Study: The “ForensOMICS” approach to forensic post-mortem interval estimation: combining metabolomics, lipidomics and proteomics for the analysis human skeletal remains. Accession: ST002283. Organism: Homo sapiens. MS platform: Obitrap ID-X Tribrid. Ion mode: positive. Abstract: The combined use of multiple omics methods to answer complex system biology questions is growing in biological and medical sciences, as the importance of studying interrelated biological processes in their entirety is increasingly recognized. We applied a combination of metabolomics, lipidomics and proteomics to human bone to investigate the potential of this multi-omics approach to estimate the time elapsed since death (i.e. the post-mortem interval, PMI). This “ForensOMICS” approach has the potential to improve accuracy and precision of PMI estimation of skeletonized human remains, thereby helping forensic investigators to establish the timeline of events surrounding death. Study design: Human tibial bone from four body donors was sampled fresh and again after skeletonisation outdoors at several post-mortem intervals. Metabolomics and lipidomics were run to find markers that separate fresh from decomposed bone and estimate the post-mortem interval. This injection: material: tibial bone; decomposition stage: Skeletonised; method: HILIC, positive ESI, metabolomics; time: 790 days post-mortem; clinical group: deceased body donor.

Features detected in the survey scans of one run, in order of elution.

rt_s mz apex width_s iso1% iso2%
545 141.0768 1.0e5 5 - -
545 482.2241 7.8e4 6 - -
546 286.1756 1.1e5 6 - -
546 388.2192 1.1e5 5 - -
546 338.1795 7.3e4 5 - -
546 808.3935 6.6e4 5 - -
547 451.2275 2.5e5 6 18 -
547 429.2453 1.3e5 5 22 -
547 556.3080 9.8e4 5 - -
548 414.2346 2.4e5 5 17 -
548 421.2171 1.3e5 9 19 -
548 830.3752 1.2e5 4 38 -
548 384.2242 9.4e4 5 - -
548 133.1333 9.3e4 7 - -
548 407.1557 8.7e4 4 - -
548 406.2061 8.4e4 5 - -
548 563.2896 8.1e4 4 - -
549 371.2288 8.8e4 6 - -
549 491.2584 8.1e4 4 - -
549 324.1636 7.2e4 4 - -
549 239.1110 7.0e4 4 - -
549 118.0859 3.4e5 4 8 -
549 492.2540 3.2e5 2 14 -
549 370.2085 2.8e5 5 24 -
549 380.1906 2.7e5 3 16 -
549 518.2690 2.2e5 2 - -
549 659.4801 2.0e5 2 74 -
549 271.1759 2.0e5 5 13 -
549 279.1334 1.9e5 6 16 -
549 681.4927 1.9e5 9 - -
549 725.5196 1.6e5 9 32 -
549 637.9686 1.5e5 9 - -
549 703.5061 1.4e5 10 102 -
549 160.0342 1.4e5 5 - -
549 571.4278 1.4e5 8 - -
549 564.3581 1.3e5 7 - -
549 336.1638 1.3e5 2 - -
549 293.1579 1.3e5 6 - -
549 549.4150 1.1e5 8 84 -
549 608.3390 1.0e5 4 - -
